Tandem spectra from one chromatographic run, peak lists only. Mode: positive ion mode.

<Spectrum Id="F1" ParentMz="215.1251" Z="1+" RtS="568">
<masses>52.968 84.961 92.951 102.972 111.045 135.118 173.082 181.124 205.913 215.125</masses>
<heights>3 21 16 4 9 5 6 6 4 100</heights>
</Spectrum>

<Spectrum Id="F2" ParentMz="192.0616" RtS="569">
<masses>59.050 82.014 86.994 100.025 105.004 110.009 118.035 128.019 129.022 130.018 146.030 147.031 151.035</masses>
<heights>4 5 7 17 8 12 5 100 15 12 21 4 10</heights>
</Spectrum>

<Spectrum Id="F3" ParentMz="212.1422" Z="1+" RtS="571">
<masses>84.960 86.957 88.077 88.953 89.061 102.972 106.964 125.987 129.981 143.999 147.990 166.002 171.152 212.144</masses>
<heights>55 5 18 100 3 13 19 5 11 10 16 3 4 70</heights>
</Spectrum>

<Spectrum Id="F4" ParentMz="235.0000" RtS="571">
<masses>64.043 92.118 101.061 118.124 152.947 155.073 170.958 172.980 193.975 194.097 217.109</masses>
<heights>6 6 20 7 63 8 80 10 10 100 9</heights>
</Spectrum>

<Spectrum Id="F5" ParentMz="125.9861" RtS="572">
<masses>81.071 84.961 124.078 124.087</masses>
<heights>4 8 13 100</heights>
</Spectrum>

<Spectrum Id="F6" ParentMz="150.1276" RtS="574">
<masses>82.015 86.994 89.060 100.025 105.004 110.010 118.035 123.016 128.019 129.022 134.062 146.030 148.114 150.128</masses>
<heights>6 8 29 26 14 6 10 4 59 4 7 17 2 100</heights>
</Spectrum>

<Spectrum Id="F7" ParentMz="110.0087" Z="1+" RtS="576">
<masses>67.055 69.046 70.066 108.081</masses>
<heights>19 24 65 100</heights>
</Spectrum>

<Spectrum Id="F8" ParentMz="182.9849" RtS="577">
<masses>56.966 84.960 95.086 98.985 102.971 113.108 113.964 116.974 120.982 123.082 125.988 127.017 131.976 141.961 141.985 143.999 155.048 159.970</masses>
<heights>4 100 3 29 10 5 35 3 3 4 15 12 12 3 3 18 4 4</heights>
</Spectrum>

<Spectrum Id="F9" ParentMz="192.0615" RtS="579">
<masses>59.050 82.015 86.994 100.025 105.004 110.010 118.037 128.019 129.022 130.018 146.030 147.033 151.035</masses>
<heights>3 5 9 17 8 12 4 100 17 11 23 4 10</heights>
</Spectrum>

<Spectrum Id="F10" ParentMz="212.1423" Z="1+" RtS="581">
<masses>84.960 86.957 88.077 88.953 89.061 93.071 102.972 106.964 124.975 125.987 129.981 143.998 147.990 171.150 212.144</masses>
<heights>49 5 12 100 4 3 8 15 3 3 5 13 20 4 72</heights>
</Spectrum>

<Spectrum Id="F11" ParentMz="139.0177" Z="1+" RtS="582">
<masses>56.051 56.966 98.985 121.041 137.108 137.117</masses>
<heights>8 100 13 29 6 13</heights>
</Spectrum>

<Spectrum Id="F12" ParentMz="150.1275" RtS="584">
<masses>68.983 82.015 86.994 89.060 100.025 105.004 110.010 118.035 128.019 129.022 134.060 146.030 148.114 150.128</masses>
<heights>3 9 11 28 29 12 8 12 59 6 7 15 4 100</heights>
</Spectrum>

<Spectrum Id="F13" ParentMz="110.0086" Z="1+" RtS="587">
<masses>69.046 69.071 70.066 108.081</masses>
<heights>29 11 84 100</heights>
</Spectrum>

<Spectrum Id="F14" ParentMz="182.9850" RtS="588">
<masses>56.966 79.045 84.960 98.985 100.114 102.972 113.964 123.081 125.988 127.017 131.976 139.114 139.989 141.960 143.999 155.048 167.109</masses>
<heights>5 4 100 31 3 20 33 5 6 15 14 3 4 4 27 4 4</heights>
</Spectrum>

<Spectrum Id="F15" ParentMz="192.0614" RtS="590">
<masses>59.050 68.984 82.014 86.994 100.025 105.004 110.009 118.035 128.019 129.022 130.017 146.030 147.033 151.035</masses>
<heights>3 3 6 7 14 7 13 5 100 16 12 23 4 10</heights>
</Spectrum>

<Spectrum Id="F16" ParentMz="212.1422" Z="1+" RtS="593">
<masses>84.960 86.957 86.965 88.076 88.953 102.971 106.958 106.965 124.974 125.988 129.981 135.118 143.999 147.991 166.001 212.143</masses>
<heights>58 4 5 20 100 6 3 17 3 5 10 4 14 13 3 68</heights>
</Spectrum>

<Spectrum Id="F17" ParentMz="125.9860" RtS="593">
<masses>81.071 84.961 124.078 124.087</masses>
<heights>4 11 13 100</heights>
</Spectrum>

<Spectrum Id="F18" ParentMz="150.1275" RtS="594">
<masses>68.984 82.015 86.994 89.060 100.025 105.004 110.010 118.035 123.016 128.019 129.022 134.062 135.106 146.030 148.115 150.128</masses>
<heights>4 5 9 25 26 14 5 11 4 56 5 5 3 15 4 100</heights>
</Spectrum>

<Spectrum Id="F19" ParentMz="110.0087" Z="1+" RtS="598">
<masses>67.055 69.046 70.066 108.081</masses>
<heights>11 49 100 95</heights>
</Spectrum>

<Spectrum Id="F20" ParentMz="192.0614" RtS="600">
<masses>59.050 68.984 82.014 86.994 100.025 105.004 110.010 118.035 128.019 129.022 130.017 146.030 147.033 151.035</masses>
<heights>4 3 6 8 15 8 14 4 100 16 11 22 4 9</heights>
</Spectrum>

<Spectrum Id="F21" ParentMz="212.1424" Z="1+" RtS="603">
<masses>84.960 86.957 88.077 88.953 102.972 106.964 124.976 125.988 129.981 143.999 147.992 171.151 212.143</masses>
<heights>45 9 17 100 5 16 3 4 5 14 17 4 73</heights>
</Spectrum>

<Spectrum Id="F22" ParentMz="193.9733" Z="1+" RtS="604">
<masses>59.050 68.984 82.015 86.994 88.992 89.060 100.025 101.027 102.022 105.004 107.002 110.010 112.008 118.035 120.034 128.019 129.022 130.017 146.030 147.033 148.029 151.035</masses>
<heights>5 5 9 10 3 12 24 6 9 16 5 12 4 9 5 100 27 33 21 6 9 9</heights>
</Spectrum>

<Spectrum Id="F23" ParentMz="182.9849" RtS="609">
<masses>84.960 98.985 102.972 111.091 113.965 116.973 121.856 125.988 127.017 131.976 139.036 143.999 155.048 159.970</masses>
<heights>100 44 17 4 30 5 3 16 15 8 3 24 4 7</heights>
</Spectrum>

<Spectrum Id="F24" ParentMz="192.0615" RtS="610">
<masses>59.050 68.984 82.014 86.994 100.025 105.004 110.009 118.035 128.019 129.020 130.018 146.030 147.033 151.035</masses>
<heights>4 3 6 7 17 8 12 5 100 18 10 22 3 10</heights>
</Spectrum>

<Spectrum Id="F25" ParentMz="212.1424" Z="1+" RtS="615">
<masses>84.960 86.957 86.966 88.076 88.953 89.061 95.087 102.972 106.965 129.980 143.997 147.992 171.009 171.152 212.143</masses>
<heights>57 7 4 18 100 4 3 5 15 5 16 15 3 5 74</heights>
</Spectrum>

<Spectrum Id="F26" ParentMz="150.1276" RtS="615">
<masses>68.983 82.015 86.994 89.061 100.025 105.004 110.010 118.035 123.015 128.019 129.022 134.060 135.106 146.030 148.114 150.128</masses>
<heights>2 7 8 22 30 14 6 11 3 52 7 8 2 12 5 100</heights>
</Spectrum>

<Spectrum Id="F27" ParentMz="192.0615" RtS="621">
<masses>59.050 82.015 86.994 100.025 105.004 110.009 118.035 128.019 129.022 130.018 146.030 147.033 151.035</masses>
<heights>4 5 6 17 7 12 5 100 15 11 23 3 10</heights>
</Spectrum>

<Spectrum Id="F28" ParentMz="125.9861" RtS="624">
<masses>81.071 83.062 84.961 124.078 124.087</masses>
<heights>4 3 10 13 100</heights>
</Spectrum>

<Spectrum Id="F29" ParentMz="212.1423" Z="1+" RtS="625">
<masses>84.960 86.957 86.965 87.957 88.076 88.953 95.087 102.972 106.964 125.988 129.981 135.118 143.997 147.992 170.098 171.151 212.144</masses>
<heights>57 7 3 4 18 100 3 10 20 8 10 3 16 17 3 3 85</heights>
</Spectrum>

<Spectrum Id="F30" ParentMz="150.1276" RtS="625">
<masses>68.983 82.015 86.994 89.060 100.025 101.026 105.005 110.009 118.035 123.015 128.019 129.022 134.062 146.032 148.114 150.128</masses>
<heights>2 5 6 23 23 2 13 8 9 3 51 6 5 14 5 100</heights>
</Spectrum>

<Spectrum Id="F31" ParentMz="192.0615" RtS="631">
<masses>59.050 82.015 86.994 100.025 105.005 110.010 118.035 128.019 129.022 130.018 146.030 147.033 151.035</masses>
<heights>4 6 7 16 7 13 6 100 17 11 23 3 10</heights>
</Spectrum>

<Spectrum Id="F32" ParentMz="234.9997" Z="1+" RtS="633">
<masses>61.917 63.082 64.017 92.119 101.061 152.949 170.960 192.083 194.096 196.822</masses>
<heights>6 6 6 7 13 40 77 8 100 7</heights>
</Spectrum>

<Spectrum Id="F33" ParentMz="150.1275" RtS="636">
<masses>68.983 82.015 86.994 89.060 100.026 105.005 110.010 118.036 123.015 128.019 129.022 134.062 134.098 135.105 146.030 148.114 150.128</masses>
<heights>2 6 7 21 20 10 5 8 2 47 4 7 2 2 12 5 100</heights>
</Spectrum>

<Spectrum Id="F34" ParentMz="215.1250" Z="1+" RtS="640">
<masses>73.010 84.961 88.077 88.093 88.954 92.951 106.946 143.998 155.072 181.125 215.125</masses>
<heights>4 30 10 4 4 22 5 7 6 9 100</heights>
</Spectrum>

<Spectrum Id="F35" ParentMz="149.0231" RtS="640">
<masses>64.928 82.015 86.994 89.060 100.025 105.005 105.955 110.010 118.037 123.965 124.969 128.019 146.030 146.980 149.023</masses>
<heights>23 5 5 9 16 9 6 4 7 100 4 37 9 8 8</heights>
</Spectrum>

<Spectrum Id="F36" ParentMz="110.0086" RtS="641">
<masses>67.055 69.046 70.066 108.082</masses>
<heights>11 49 59 100</heights>
</Spectrum>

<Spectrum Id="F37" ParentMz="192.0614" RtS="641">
<masses>59.050 82.014 86.994 100.025 105.004 110.010 118.035 128.019 129.022 130.017 146.030 147.031 151.035</masses>
<heights>4 6 8 17 8 13 5 100 15 11 23 4 10</heights>
</Spectrum>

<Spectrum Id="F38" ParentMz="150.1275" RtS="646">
<masses>68.983 82.015 86.994 89.060 100.025 105.004 110.010 118.037 123.015 128.019 129.022 134.062 135.105 146.030 148.114 150.128</masses>
<heights>2 6 7 23 22 11 4 7 1 46 5 7 3 12 5 100</heights>
</Spectrum>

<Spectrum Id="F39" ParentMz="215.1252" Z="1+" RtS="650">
<masses>84.960 88.077 92.951 111.045 154.053 162.837 202.882 215.125</masses>
<heights>28 5 7 5 4 3 4 100</heights>
</Spectrum>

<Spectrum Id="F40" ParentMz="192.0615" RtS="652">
<masses>59.050 82.015 86.994 100.025 105.004 110.009 118.035 128.019 129.020 130.018 146.030 147.033 151.035</masses>
<heights>4 5 8 16 8 14 6 100 15 11 25 4 12</heights>
</Spectrum>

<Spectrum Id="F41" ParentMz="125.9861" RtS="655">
<masses>83.062 84.961 124.087</masses>
<heights>4 4 100</heights>
</Spectrum>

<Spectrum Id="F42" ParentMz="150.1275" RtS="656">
<masses>82.015 86.993 89.060 92.116 100.025 105.004 110.010 118.035 123.015 128.019 129.022 134.062 135.105 146.030 148.114 150.128</masses>
<heights>6 8 21 1 19 10 7 10 2 45 2 5 3 11 6 100</heights>
</Spectrum>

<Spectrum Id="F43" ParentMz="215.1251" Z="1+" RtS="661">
<masses>84.961 88.077 107.087 172.968 173.083 181.123 215.125</masses>
<heights>12 10 5 6 8 8 100</heights>
</Spectrum>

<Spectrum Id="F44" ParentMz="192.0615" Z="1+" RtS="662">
<masses>59.050 68.984 82.015 86.994 100.025 105.004 110.010 118.035 128.019 129.022 130.019 146.030 147.033 151.035</masses>
<heights>4 5 8 11 22 13 14 7 100 15 10 22 4 11</heights>
</Spectrum>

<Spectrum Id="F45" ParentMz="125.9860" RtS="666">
<masses>124.087</masses>
<heights>100</heights>
</Spectrum>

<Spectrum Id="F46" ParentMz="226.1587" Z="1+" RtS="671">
<masses>90.977 95.087 100.113 116.973 117.981 158.966 161.970 226.159</masses>
<heights>100 4 4 8 11 4 6 65</heights>
</Spectrum>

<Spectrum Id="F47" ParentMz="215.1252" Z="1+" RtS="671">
<masses>88.077 92.117 213.148 215.125</masses>
<heights>13 4 11 100</heights>
</Spectrum>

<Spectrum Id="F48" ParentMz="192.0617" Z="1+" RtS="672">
<masses>59.050 68.984 82.014 86.994 100.025 101.027 105.004 110.010 118.037 128.019 129.022 130.019 146.030 147.033 148.029 151.035</masses>
<heights>5 4 8 12 24 4 12 12 9 100 17 14 22 4 4 13</heights>
</Spectrum>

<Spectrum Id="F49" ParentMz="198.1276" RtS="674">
<masses>72.046 74.097 83.087 90.977 92.117 100.076 128.953 158.155 198.128</masses>
<heights>4 100 5 44 6 27 4 9 100</heights>
</Spectrum>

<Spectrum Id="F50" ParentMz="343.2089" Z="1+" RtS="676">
<masses>55.908 89.061 91.053 171.094 240.235 343.209</masses>
<heights>4 7 4 5 26 100</heights>
</Spectrum>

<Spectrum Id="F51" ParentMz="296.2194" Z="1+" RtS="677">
<masses>90.978 95.050 107.087 279.234</masses>
<heights>70 100 28 41</heights>
</Spectrum>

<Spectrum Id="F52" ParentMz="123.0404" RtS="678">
<masses>79.055 83.061</masses>
<heights>48 100</heights>
</Spectrum>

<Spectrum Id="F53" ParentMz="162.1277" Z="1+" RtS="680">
<masses>57.071 82.015 84.005 100.025 118.036 142.131 146.084 147.170 162.128</masses>
<heights>4 4 2 22 5 3 8 3 100</heights>
</Spectrum>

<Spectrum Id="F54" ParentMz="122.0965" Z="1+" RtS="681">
<masses>122.097</masses>
<heights>100</heights>
</Spectrum>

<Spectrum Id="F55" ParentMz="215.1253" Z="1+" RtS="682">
<masses>74.098 88.077 92.119 155.072 181.124 213.146 215.126</masses>
<heights>6 12 10 8 9 14 100</heights>
</Spectrum>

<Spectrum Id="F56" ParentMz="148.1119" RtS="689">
<masses>64.928 105.954 123.965 124.969 148.114</masses>
<heights>20 6 100 3 29</heights>
</Spectrum>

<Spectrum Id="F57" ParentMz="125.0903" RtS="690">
<masses>83.061 123.083 123.093 123.101 125.091</masses>
<heights>22 13 100 62 44</heights>
</Spectrum>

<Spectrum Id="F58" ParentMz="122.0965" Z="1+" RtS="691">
<masses>122.097</masses>
<heights>100</heights>
</Spectrum>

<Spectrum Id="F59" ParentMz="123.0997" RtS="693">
<masses>79.055 83.061 123.101</masses>
<heights>9 24 100</heights>
</Spectrum>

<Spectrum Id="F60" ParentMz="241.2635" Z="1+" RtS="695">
<masses>51.956 75.063 90.978 92.117 241.264</masses>
<heights>3 3 6 6 100</heights>
</Spectrum>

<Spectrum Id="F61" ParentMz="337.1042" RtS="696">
<masses>56.083 90.978 137.059 151.099 210.177 226.953 330.943 335.226</masses>
<heights>16 100 21 22 19 31 19 34</heights>
</Spectrum>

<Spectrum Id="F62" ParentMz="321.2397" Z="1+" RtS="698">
<masses>62.920 152.810 156.895 266.106 281.214 319.228 321.240</masses>
<heights>5 7 5 8 6 12 100</heights>
</Spectrum>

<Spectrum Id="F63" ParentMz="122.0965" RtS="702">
<masses>122.097</masses>
<heights>100</heights>
</Spectrum>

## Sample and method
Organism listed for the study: Law enforcement seizures, Powder
Preparation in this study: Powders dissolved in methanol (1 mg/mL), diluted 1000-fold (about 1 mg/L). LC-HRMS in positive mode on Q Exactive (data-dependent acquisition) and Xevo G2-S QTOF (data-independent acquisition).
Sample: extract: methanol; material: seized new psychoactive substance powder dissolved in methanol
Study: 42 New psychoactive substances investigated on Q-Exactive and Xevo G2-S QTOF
